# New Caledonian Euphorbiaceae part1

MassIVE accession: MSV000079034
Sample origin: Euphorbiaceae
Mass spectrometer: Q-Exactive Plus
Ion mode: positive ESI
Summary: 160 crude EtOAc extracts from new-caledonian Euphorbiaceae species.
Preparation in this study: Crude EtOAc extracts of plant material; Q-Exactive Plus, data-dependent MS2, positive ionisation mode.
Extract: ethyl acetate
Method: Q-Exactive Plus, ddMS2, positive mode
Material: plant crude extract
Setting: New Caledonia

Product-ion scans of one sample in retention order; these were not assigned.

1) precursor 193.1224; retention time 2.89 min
INTERMEDIATE [5-25%]: 64.0886 / 69.0704 / 79.0548 / 83.0496 / 91.0544 / 105.0700 / 107.0494 / 107.0855 / 117.0703 / 131.0857 / 147.1168 / 157.1009 / 193.1216
DOMINANT [>25%]: 93.0702 / 95.0495 / 97.0651 / 111.0806 / 133.0648 / 133.1009 / 135.0804 / 151.1116 / 175.1115

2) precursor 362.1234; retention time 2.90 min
MINOR [<5%]: 302.1020
INTERMEDIATE [5-25%]: 244.0602 / 273.0579 / 287.0789 / 315.0734 / 331.0999
DOMINANT [>25%]: 272.0549 / 330.0970

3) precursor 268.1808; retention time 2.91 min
MINOR [<5%]: 75.1003 / 91.0577 / 196.0950
INTERMEDIATE [5-25%]: 175.1228 / 268.1805
DOMINANT [>25%]: 74.0969 / 195.0916

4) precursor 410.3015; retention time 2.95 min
MINOR [<5%]: 97.0650 / 153.1268
INTERMEDIATE [5-25%]: 69.0704 / 72.0560 / 79.0546 / 95.0859 / 107.0857 / 109.1013 / 114.0915 / 135.1167 / 212.1755 / 410.3005
DOMINANT [>25%]: 60.0563 / 81.0703 / 93.0702 / 258.1808

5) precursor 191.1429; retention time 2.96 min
INTERMEDIATE [5-25%]: 69.0703 / 71.0497 / 81.0706 / 93.0700 / 95.0495 / 95.0859 / 105.0700 / 109.0648 / 123.0804 / 135.1167 / 145.1015 / 147.1167 / 149.0957 / 149.1325
DOMINANT [>25%]: 107.0857 / 109.1014 / 121.1011 / 131.0856 / 133.1012 / 135.0803 / 173.1322 / 191.1429

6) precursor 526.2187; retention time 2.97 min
MINOR [<5%]: 78.0379 / 188.1189 / 189.0993 / 192.1122 / 205.1324 / 249.0755 / 342.1462 / 430.0163 / 451.4142
INTERMEDIATE [5-25%]: 114.0914 / 207.1355 / 220.1438 / 221.1518 / 223.1638 / 317.0658 / 374.1690 / 401.1236
DOMINANT [>25%]: 206.1286 / 222.1597 / 233.1536 / 526.2194

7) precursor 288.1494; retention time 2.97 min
MINOR [<5%]: 64.0891
INTERMEDIATE [5-25%]: 94.0654 / 196.0949
DOMINANT [>25%]: 195.0915 / 288.1490

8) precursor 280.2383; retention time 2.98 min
MINOR [<5%]: 84.0810 / 102.0914 / 109.1012 / 126.1025
INTERMEDIATE [5-25%]: 72.0561 / 81.0703 / 85.0651 / 93.0701 / 95.0857 / 107.0857 / 135.1167 / 144.1129 / 149.0230 / 194.1644 / 212.1754 / 262.2272
DOMINANT [>25%]: 60.0562 / 69.0704 / 128.1181 / 280.2379

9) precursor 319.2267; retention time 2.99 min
INTERMEDIATE [5-25%]: 81.0703 / 93.0703 / 95.0857 / 97.0650 / 105.0700 / 107.0859 / 109.1013 / 119.0857 / 135.1167 / 145.1008 / 147.1165 / 153.0913 / 157.1009 / 159.1167 / 163.1479 / 191.1424 / 201.1631
DOMINANT [>25%]: 83.0495 / 121.1014 / 133.1010 / 149.0958 / 173.1316

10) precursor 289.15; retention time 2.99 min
MINOR [<5%]: 92.0496
INTERMEDIATE [5-25%]: 94.0654 / 196.0949 / 289.1522
DOMINANT [>25%]: 195.0914

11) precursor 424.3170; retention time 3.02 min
MINOR [<5%]: 64.9463 / 69.0705 / 137.0959 / 195.1375
INTERMEDIATE [5-25%]: 64.9495 / 72.0561 / 79.0547 / 95.0859 / 107.0856 / 109.1016 / 114.0914 / 153.1272 / 212.1751 / 272.1963 / 406.3056
DOMINANT [>25%]: 60.0562 / 81.0703 / 93.0702 / 135.1166 / 194.1650 / 424.3167

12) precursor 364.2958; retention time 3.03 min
MINOR [<5%]: 69.0704 / 84.0560 / 94.0734 / 97.0650 / 114.0914 / 195.1677 / 329.2784 / 347.2892
INTERMEDIATE [5-25%]: 72.0561 / 79.0546 / 95.0856 / 109.1012 / 212.1754 / 328.2740 / 346.2850
DOMINANT [>25%]: 60.0562 / 81.0703 / 93.0702 / 107.0857 / 135.1166 / 194.1650 / 364.2952

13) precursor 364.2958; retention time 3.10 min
MINOR [<5%]: 67.0548 / 91.0545 / 94.0736 / 97.0651 / 108.0889 / 195.1686
INTERMEDIATE [5-25%]: 69.0704 / 72.0561 / 79.0547 / 81.0703 / 95.0858 / 109.1013 / 135.1167 / 212.1754 / 346.2848 / 364.2953
DOMINANT [>25%]: 60.0562 / 93.0702 / 107.0857 / 194.1650

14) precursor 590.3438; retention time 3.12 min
MINOR [<5%]: 84.0559 / 114.0914 / 208.1442 / 210.1598
INTERMEDIATE [5-25%]: 168.1130 / 226.1506
DOMINANT [>25%]: 225.1470

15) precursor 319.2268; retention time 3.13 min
INTERMEDIATE [5-25%]: 69.0704 / 81.0703 / 83.0495 / 93.0705 / 95.0859 / 97.0651 / 105.0699 / 107.0858 / 109.0649 / 119.0857 / 121.1016 / 133.1011 / 145.1010 / 149.0961 / 157.1008 / 159.1171 / 171.1166 / 255.2095 / 283.2063 / 302.2183 / 319.2265
DOMINANT [>25%]: 301.2159

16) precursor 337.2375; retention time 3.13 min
MINOR [<5%]: 81.0703 / 83.0862 / 93.0701 / 121.1014 / 123.0808 / 145.1013 / 151.1113 / 159.1155 / 225.8848 / 320.2284
INTERMEDIATE [5-25%]: 64.8817 / 64.8854 / 69.0703 / 95.0857 / 97.1013 / 107.0856 / 109.1013 / 185.1323 / 283.2059 / 302.2191 / 319.2270
DOMINANT [>25%]: 301.2159

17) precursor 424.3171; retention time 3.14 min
MINOR [<5%]: 71.0495 / 79.0545 / 195.1376 / 406.3039
INTERMEDIATE [5-25%]: 72.0562 / 85.0653 / 93.0702 / 95.0858 / 107.0857 / 109.1014 / 114.0915 / 153.1271 / 194.1648 / 212.1753 / 272.1967 / 424.3178
DOMINANT [>25%]: 60.0563 / 81.0703 / 135.1168

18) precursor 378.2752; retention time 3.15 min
MINOR [<5%]: 69.0704 / 149.0960 / 236.1747 / 276.2073 / 291.2308
INTERMEDIATE [5-25%]: 72.0560 / 79.0546 / 81.0703 / 84.0561 / 95.0859 / 109.1013 / 112.0870 / 121.1013 / 210.1596 / 212.1761 / 227.1576
DOMINANT [>25%]: 60.0563 / 93.0702 / 107.0858 / 226.1548 / 346.2487 / 378.2747

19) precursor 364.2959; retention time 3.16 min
MINOR [<5%]: 67.0547 / 69.0704 / 79.0547 / 91.0546 / 94.0736 / 97.0650 / 195.1674 / 213.1792 / 328.2747
INTERMEDIATE [5-25%]: 72.0561 / 81.0703 / 85.0652 / 95.0858 / 109.1012 / 135.1167 / 346.2850 / 364.2954
DOMINANT [>25%]: 60.0563 / 93.0702 / 107.0857 / 194.1650 / 212.1754

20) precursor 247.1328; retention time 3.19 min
MINOR [<5%]: 58.0657 / 81.0702 / 95.0855 / 98.0967 / 105.0701 / 107.0856 / 131.0855 / 161.0958 / 173.0963 / 173.1325 / 187.1117 / 189.0910 / 224.9273 / 229.1224
INTERMEDIATE [5-25%]: 64.0921 / 159.0803 / 176.0833 / 177.0910 / 202.1309
DOMINANT [>25%]: 201.1274 / 247.1328

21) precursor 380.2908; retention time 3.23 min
MINOR [<5%]: 86.0716 / 112.0871 / 123.0916 / 135.1167 / 141.1217 / 210.1602 / 330.2533 / 349.2679
INTERMEDIATE [5-25%]: 60.0563 / 72.0561 / 81.0703 / 93.0702 / 107.0857 / 109.1014 / 110.0724 / 194.1652 / 196.1444 / 212.1755 / 348.2644 / 380.2905
DOMINANT [>25%]: 98.0967 / 140.1181

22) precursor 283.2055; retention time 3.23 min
INTERMEDIATE [5-25%]: 173.1324 / 265.1961
DOMINANT [>25%]: 69.0340 / 69.0705 / 81.0702 / 93.0701 / 95.0495 / 95.0858 / 105.0705 / 107.0856 / 109.1014 / 119.0857 / 131.0857 / 133.1011 / 145.1012 / 157.1011 / 159.1165 / 171.1169 / 187.1479 / 199.1485 / 209.1323 / 283.2047

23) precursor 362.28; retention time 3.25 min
MINOR [<5%]: 72.0560 / 91.0543 / 192.1493
INTERMEDIATE [5-25%]: 79.0544 / 81.0704 / 95.0857 / 109.0649 / 109.1013 / 112.0868 / 114.0913 / 123.1167 / 133.1014 / 135.1168 / 151.1117 / 211.1631 / 344.2703
DOMINANT [>25%]: 60.0563 / 84.0560 / 93.0702 / 107.0858 / 210.1600 / 362.2798

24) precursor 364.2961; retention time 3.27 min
MINOR [<5%]: 67.0548 / 71.0497 / 91.0547 / 94.0740 / 114.0917 / 213.1798
INTERMEDIATE [5-25%]: 69.0706 / 72.0562 / 79.0547 / 81.0704 / 85.0652 / 95.0859 / 97.0652 / 109.1015 / 135.1168 / 194.1652 / 212.1757 / 346.2841 / 364.2959
DOMINANT [>25%]: 60.0563 / 93.0703 / 107.0858

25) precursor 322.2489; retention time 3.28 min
MINOR [<5%]: 93.0703 / 107.0856 / 128.1182 / 150.1019 / 169.1163 / 196.1811 / 305.2412
INTERMEDIATE [5-25%]: 95.0858 / 108.0810 / 109.0649 / 126.0914 / 127.0753 / 186.1234 / 254.1856 / 304.2388 / 322.2489
DOMINANT [>25%]: 60.0563 / 69.0704 / 81.0704 / 168.1130

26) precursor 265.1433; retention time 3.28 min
MINOR [<5%]: 69.0704 / 81.0703 / 95.0858 / 107.0858 / 131.0856 / 133.1013 / 145.1012 / 147.1169 / 149.1325 / 163.0749 / 163.1479 / 174.1354 / 220.1412 / 247.1329
INTERMEDIATE [5-25%]: 105.0702 / 119.0857 / 175.1481 / 191.1428 / 201.1273 / 219.1378
DOMINANT [>25%]: 173.1324 / 265.1433

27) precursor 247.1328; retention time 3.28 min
MINOR [<5%]: 145.0646 / 164.0788 / 177.0912 / 177.1270 / 187.0752 / 224.9270 / 229.1210
INTERMEDIATE [5-25%]: 159.0803 / 187.1113 / 201.1273 / 205.0860 / 206.1256 / 219.0654 / 247.1329
DOMINANT [>25%]: 163.0753 / 205.1222

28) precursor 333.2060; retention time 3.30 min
INTERMEDIATE [5-25%]: 67.0547 / 81.0703 / 91.0546 / 93.0703 / 95.0857 / 105.0702 / 107.0858 / 109.1014 / 119.0858 / 121.1013 / 133.1013 / 147.1168 / 159.1168 / 163.0750 / 177.0914 / 189.0912 / 203.1064 / 297.1848 / 333.2029
DOMINANT [>25%]: 57.0342 / 137.0597 / 151.0749

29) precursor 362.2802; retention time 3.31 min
INTERMEDIATE [5-25%]: 64.0558 / 69.0341 / 72.0562 / 79.0547 / 81.0703 / 84.0560 / 95.0858 / 97.0650 / 109.0650 / 109.1013 / 123.1168 / 133.1011 / 135.1168 / 151.1117 / 211.1632 / 212.1755 / 344.2689
DOMINANT [>25%]: 60.0563 / 93.0702 / 107.0857 / 210.1599 / 362.2798

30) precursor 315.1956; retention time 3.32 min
INTERMEDIATE [5-25%]: 60.0562 / 69.0703 / 95.0858 / 105.0702 / 107.0856 / 109.1015 / 119.0856 / 121.1015 / 128.1182 / 131.0855 / 133.1012 / 135.0800 / 147.0804 / 159.1168 / 203.1057 / 315.1956
DOMINANT [>25%]: 57.0342 / 81.0704 / 137.0596 / 151.0752 / 163.0757 / 297.1849

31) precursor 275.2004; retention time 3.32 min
INTERMEDIATE [5-25%]: 55.0549 / 64.0911 / 69.0705 / 79.0546 / 109.1015 / 121.1010 / 131.0858 / 149.0961 / 159.1167 / 161.1323
DOMINANT [>25%]: 67.0548 / 81.0703 / 91.0546 / 93.0702 / 95.0858 / 105.0701 / 107.0858 / 119.0856 / 133.1011 / 145.1012 / 147.1168 / 275.2004

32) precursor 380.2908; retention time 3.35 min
MINOR [<5%]: 64.0943 / 93.0703 / 107.0857 / 123.0917 / 126.1024 / 154.1340 / 196.1440 / 212.1755 / 236.1761 / 238.1907 / 280.2378 / 322.2472 / 346.2849 / 348.2646 / 380.2912
INTERMEDIATE [5-25%]: 60.0563 / 72.0562 / 81.0703 / 141.1214 / 278.2223
DOMINANT [>25%]: 98.0967 / 140.1181

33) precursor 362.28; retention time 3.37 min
INTERMEDIATE [5-25%]: 69.0340 / 69.0704 / 72.0561 / 84.0560 / 85.0653 / 95.0859 / 109.0651 / 109.1014 / 123.1169 / 133.1009 / 135.1166 / 192.1491 / 194.1656 / 212.1754
DOMINANT [>25%]: 60.0562 / 81.0702 / 93.0702 / 107.0856 / 151.1114 / 210.1599 / 344.2689 / 362.2795

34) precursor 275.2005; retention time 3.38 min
INTERMEDIATE [5-25%]: 55.0549 / 67.0546 / 79.0546 / 109.1011 / 121.1011 / 131.0853 / 135.1166 / 159.1169 / 161.1323 / 163.1114
DOMINANT [>25%]: 69.0704 / 81.0703 / 91.0545 / 93.0701 / 95.0859 / 105.0700 / 107.0857 / 119.0856 / 133.1011 / 145.1012 / 147.1167 / 275.1997

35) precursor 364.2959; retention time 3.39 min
INTERMEDIATE [5-25%]: 69.0705 / 72.0561 / 79.0547 / 95.0859 / 98.0967 / 109.0650 / 109.1014 / 140.1182 / 151.1118 / 210.1600 / 306.2522
DOMINANT [>25%]: 60.0563 / 71.0496 / 81.0703 / 93.0702 / 107.0857 / 135.1167 / 153.1273 / 194.1650 / 212.1756 / 346.2846 / 364.2951

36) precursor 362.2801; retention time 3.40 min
INTERMEDIATE [5-25%]: 72.0561 / 79.0546 / 95.0494 / 95.0858 / 97.0651 / 109.1013 / 123.0805 / 133.1012 / 135.1168 / 152.1150 / 153.1274 / 212.1757
DOMINANT [>25%]: 60.0563 / 69.0340 / 81.0703 / 93.0702 / 107.0857 / 109.0650 / 123.1169 / 151.1116 / 210.1599 / 362.2798

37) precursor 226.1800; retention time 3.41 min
INTERMEDIATE [5-25%]: 57.0705 / 97.0650 / 100.0760 / 109.1013 / 111.0807 / 114.0915 / 124.1120 / 173.1321 / 181.1586
DOMINANT [>25%]: 55.0549 / 67.0548 / 69.0704 / 81.0703 / 83.0860 / 93.0701 / 95.0858 / 97.1015 / 107.0858 / 121.1012 / 163.1479 / 180.1744 / 226.1799

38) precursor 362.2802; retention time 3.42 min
INTERMEDIATE [5-25%]: 72.0562 / 79.0547 / 84.0561 / 95.0496 / 95.0859 / 97.0652 / 105.0699 / 109.1013 / 123.0806 / 133.1012 / 135.1165 / 212.1755
DOMINANT [>25%]: 60.0563 / 69.0340 / 81.0703 / 93.0702 / 107.0857 / 109.0649 / 123.1168 / 151.1116 / 210.1598 / 362.2798

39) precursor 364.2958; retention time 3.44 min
MINOR [<5%]: 94.0735 / 108.0890 / 111.0808 / 194.1653
INTERMEDIATE [5-25%]: 69.0705 / 72.0562 / 79.0546 / 95.0858 / 97.0651 / 109.1014 / 136.1202 / 154.1307 / 213.1789
DOMINANT [>25%]: 60.0563 / 71.0497 / 81.0703 / 93.0702 / 107.0857 / 135.1168 / 153.1273 / 212.1756 / 364.2955

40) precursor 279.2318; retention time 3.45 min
INTERMEDIATE [5-25%]: 55.0549 / 71.0497 / 79.0547 / 83.0860 / 97.1015 / 107.0858 / 119.0855 / 123.1169 / 133.1012 / 137.1324 / 147.1167 / 149.1324 / 261.2212 / 279.2313
DOMINANT [>25%]: 67.0548 / 69.0704 / 81.0703 / 93.0702 / 95.0858 / 109.1014 / 121.1013 / 135.1168

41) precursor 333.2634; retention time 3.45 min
INTERMEDIATE [5-25%]: 55.0547 / 57.0342 / 97.1014 / 133.1013 / 137.0593 / 137.1329 / 147.1167 / 161.1326 / 207.1015 / 208.0244
DOMINANT [>25%]: 67.0549 / 69.0705 / 79.0546 / 81.0703 / 93.0703 / 95.0859 / 107.0861 / 109.1014 / 119.0857 / 121.1014 / 123.1171 / 135.1169

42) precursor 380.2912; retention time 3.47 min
INTERMEDIATE [5-25%]: 60.0563 / 69.0705 / 72.0562 / 79.0546 / 81.0703 / 95.0859 / 98.0967 / 109.1014 / 135.1166 / 151.1117 / 196.1438 / 210.1598 / 212.1754 / 229.1739 / 278.2228 / 347.2510 / 348.2637
DOMINANT [>25%]: 93.0702 / 107.0858 / 140.1182 / 228.1706 / 380.2908

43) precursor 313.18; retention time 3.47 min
INTERMEDIATE [5-25%]: 81.0703 / 105.0702 / 121.1014 / 131.0854 / 145.1012 / 157.1013 / 171.1168 / 199.1115 / 267.1741 / 313.1799
DOMINANT [>25%]: 93.0702 / 95.0859 / 107.0494 / 107.0857 / 119.0856 / 121.0649 / 133.1012 / 147.0803 / 159.0805 / 161.0961 / 214.1349 / 295.1693

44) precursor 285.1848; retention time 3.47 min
DOMINANT [>25%]: 81.0703 / 95.0860 / 105.0701 / 107.0858 / 109.1015 / 119.0857 / 121.1012 / 131.0856 / 133.1011 / 135.1170 / 145.1010 / 147.1166 / 157.1010 / 161.1324 / 169.1012 / 183.1167 / 197.1325 / 215.1065 / 225.1637 / 239.1793 / 267.1742 / 285.1844

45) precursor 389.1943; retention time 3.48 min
MINOR [<5%]: 67.0759 / 95.0857 / 106.9617 / 121.0260 / 121.1005 / 126.1025 / 173.0105 / 228.8778 / 230.0432 / 278.7401 / 291.6931 / 345.1982 / 354.1730
INTERMEDIATE [5-25%]: 273.1454 / 353.1707 / 372.1841 / 385.1520 / 387.1668
DOMINANT [>25%]: 371.1827 / 389.1928

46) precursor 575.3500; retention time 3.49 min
MINOR [<5%]: 84.0560 / 124.0868 / 141.0895 / 169.1169 / 182.1287 / 194.1287 / 209.1510 / 210.1597
INTERMEDIATE [5-25%]: 168.1129 / 208.1443 / 226.1503
DOMINANT [>25%]: 225.1469

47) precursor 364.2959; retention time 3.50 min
INTERMEDIATE [5-25%]: 69.0704 / 72.0562 / 85.0652 / 94.0736 / 95.0858 / 109.1015 / 144.1130 / 154.1305 / 194.1650 / 210.1599 / 213.1780 / 346.2850
DOMINANT [>25%]: 60.0563 / 71.0496 / 81.0703 / 93.0702 / 107.0858 / 135.1167 / 153.1272 / 212.1755 / 225.1469 / 364.2955

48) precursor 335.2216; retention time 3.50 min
INTERMEDIATE [5-25%]: 67.0549 / 109.0651 / 123.1167 / 135.1162 / 139.0756 / 147.1165 / 149.1324 / 157.1008 / 177.0905
DOMINANT [>25%]: 69.0340 / 69.0704 / 81.0703 / 93.0704 / 95.0858 / 97.0650 / 105.0701 / 107.0856 / 109.1014 / 119.0856 / 121.1012 / 133.1009 / 149.0958

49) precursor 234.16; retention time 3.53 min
MINOR [<5%]: 57.0706 / 107.0856 / 121.0649 / 131.0854 / 143.0853 / 145.0649 / 155.0853 / 159.0798 / 161.0957 / 173.1323 / 197.1319
INTERMEDIATE [5-25%]: 146.1045 / 173.0959 / 174.0995 / 187.1479 / 188.1513 / 190.0988 / 191.1057 / 216.1463
DOMINANT [>25%]: 145.1011 / 215.1429 / 234.1567

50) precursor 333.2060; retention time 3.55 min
INTERMEDIATE [5-25%]: 105.0697 / 109.1014 / 315.1947
DOMINANT [>25%]: 57.0342 / 81.0704 / 93.0703 / 95.0857 / 107.0856 / 121.1013 / 123.1166 / 133.1008 / 135.0804 / 137.0597 / 149.1323 / 159.1168 / 163.0753 / 167.0704 / 177.1271 / 191.1063 / 203.1063 / 217.1223 / 333.2031

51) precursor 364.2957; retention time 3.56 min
MINOR [<5%]: 79.0545 / 95.0858 / 109.1013 / 226.1508
INTERMEDIATE [5-25%]: 59.0498 / 69.0704 / 71.0496 / 72.0562 / 81.0703 / 107.0857 / 111.0806 / 135.1167 / 153.1273 / 168.1130 / 196.1807 / 212.1757 / 346.2851
DOMINANT [>25%]: 60.0563 / 93.0702 / 194.1650 / 225.1469 / 364.2953

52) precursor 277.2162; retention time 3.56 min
INTERMEDIATE [5-25%]: 55.0549 / 83.0859 / 99.0808 / 105.0702 / 111.0805 / 161.1320
DOMINANT [>25%]: 67.0548 / 69.0704 / 71.0862 / 79.0546 / 81.0703 / 93.0702 / 95.0858 / 107.0857 / 109.1012 / 119.0857 / 121.1012 / 133.1009 / 135.1167 / 147.1169 / 149.1323 / 277.2158

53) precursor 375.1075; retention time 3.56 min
MINOR [<5%]: 245.0799 / 269.0807 / 271.0593 / 273.0748 / 297.0744 / 301.0673
INTERMEDIATE [5-25%]: 272.0667 / 286.0832 / 287.0907 / 300.0618 / 303.0493 / 311.0186 / 314.0779 / 316.0897 / 317.0650 / 319.0762 / 334.1000
DOMINANT [>25%]: 299.0547 / 315.0859 / 318.0730 / 332.0886 / 333.0960

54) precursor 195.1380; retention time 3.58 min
INTERMEDIATE [5-25%]: 55.0548 / 64.0192 / 69.0705 / 81.0340 / 90.9481 / 117.0700 / 118.9250 / 121.1012 / 131.0856 / 149.1320 / 159.1167 / 177.1270 / 195.1376
DOMINANT [>25%]: 67.0548 / 79.0547 / 81.0703 / 91.0545 / 93.0702 / 95.0858 / 107.0858 / 133.1012 / 135.1167

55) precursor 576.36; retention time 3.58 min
MINOR [<5%]: 124.0872 / 141.0896 / 182.1291 / 194.1287 / 209.1483 / 210.1600 / 211.1648
INTERMEDIATE [5-25%]: 84.0561 / 168.1131 / 169.1168 / 208.1443 / 227.1524
DOMINANT [>25%]: 225.1471 / 226.1504

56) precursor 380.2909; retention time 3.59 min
MINOR [<5%]: 107.0858 / 109.1014 / 112.0871 / 194.1653 / 322.2480
INTERMEDIATE [5-25%]: 60.0563 / 72.0562 / 81.0703 / 84.0561 / 93.0702 / 121.0648 / 135.1168 / 141.1217 / 153.1274 / 210.1599 / 212.1758 / 279.2260 / 348.2642 / 380.2903
DOMINANT [>25%]: 98.0968 / 140.1182 / 278.2226

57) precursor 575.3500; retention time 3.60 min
MINOR [<5%]: 63.9936 / 84.0561 / 124.0872 / 141.0895 / 169.1169 / 182.1288 / 194.1285 / 210.1599
INTERMEDIATE [5-25%]: 168.1130 / 208.1443 / 226.1505
DOMINANT [>25%]: 225.1471

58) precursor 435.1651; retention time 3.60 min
INTERMEDIATE [5-25%]: 63.8925 / 249.0753 / 283.0961 / 287.0917 / 314.0785 / 315.1223 / 325.1068 / 328.0941 / 330.1048 / 341.0649 / 343.1177 / 354.1052 / 356.0880 / 357.1346 / 361.1271 / 372.1177 / 385.1275
DOMINANT [>25%]: 301.1067 / 311.0913 / 329.1017 / 353.1018 / 371.1123

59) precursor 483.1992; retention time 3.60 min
MINOR [<5%]: 60.0562 / 81.0705 / 107.0859 / 114.0915 / 119.0854 / 121.1007 / 159.1167 / 171.1169 / 202.0558 / 233.0795 / 259.1307 / 277.1401 / 447.1779 / 466.1939
INTERMEDIATE [5-25%]: 161.0601 / 269.1148 / 287.1256 / 306.1399 / 465.1884
DOMINANT [>25%]: 201.0520 / 305.1361 / 483.1993

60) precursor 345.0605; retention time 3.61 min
MINOR [<5%]: 89.0600
INTERMEDIATE [5-25%]: 285.0390 / 314.0389 / 315.0133 / 329.0290 / 331.0397
DOMINANT [>25%]: 313.0340 / 330.0367 / 345.0602

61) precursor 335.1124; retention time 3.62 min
MINOR [<5%]: 231.0654 / 249.0751 / 275.0913
INTERMEDIATE [5-25%]: 232.0730 / 233.0800 / 235.0599 / 247.0964 / 257.0806 / 259.0596 / 260.0672 / 261.0754 / 265.1068 / 274.0836 / 278.0743 / 289.1068 / 293.0976 / 303.0862 / 307.1174 / 335.1119
DOMINANT [>25%]: 250.0833 / 277.0705 / 292.0938

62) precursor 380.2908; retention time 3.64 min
INTERMEDIATE [5-25%]: 60.0562 / 69.0704 / 72.0561 / 81.0703 / 84.0560 / 98.0968 / 107.0857 / 109.1013 / 110.0724 / 135.1168 / 168.1130 / 180.1493 / 210.1608 / 278.2226 / 304.2382 / 349.2670
DOMINANT [>25%]: 93.0702 / 140.1180 / 212.1755 / 228.1704 / 348.2644 / 380.2903

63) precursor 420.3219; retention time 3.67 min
MINOR [<5%]: 82.0735 / 86.0719 / 137.1325 / 402.3123 / 405.1338
INTERMEDIATE [5-25%]: 71.0497 / 79.0547 / 93.0701 / 95.0858 / 107.0857 / 109.1013 / 126.0662 / 153.1271 / 250.1913 / 266.1856
DOMINANT [>25%]: 69.0704 / 81.0703 / 114.0664 / 135.1168
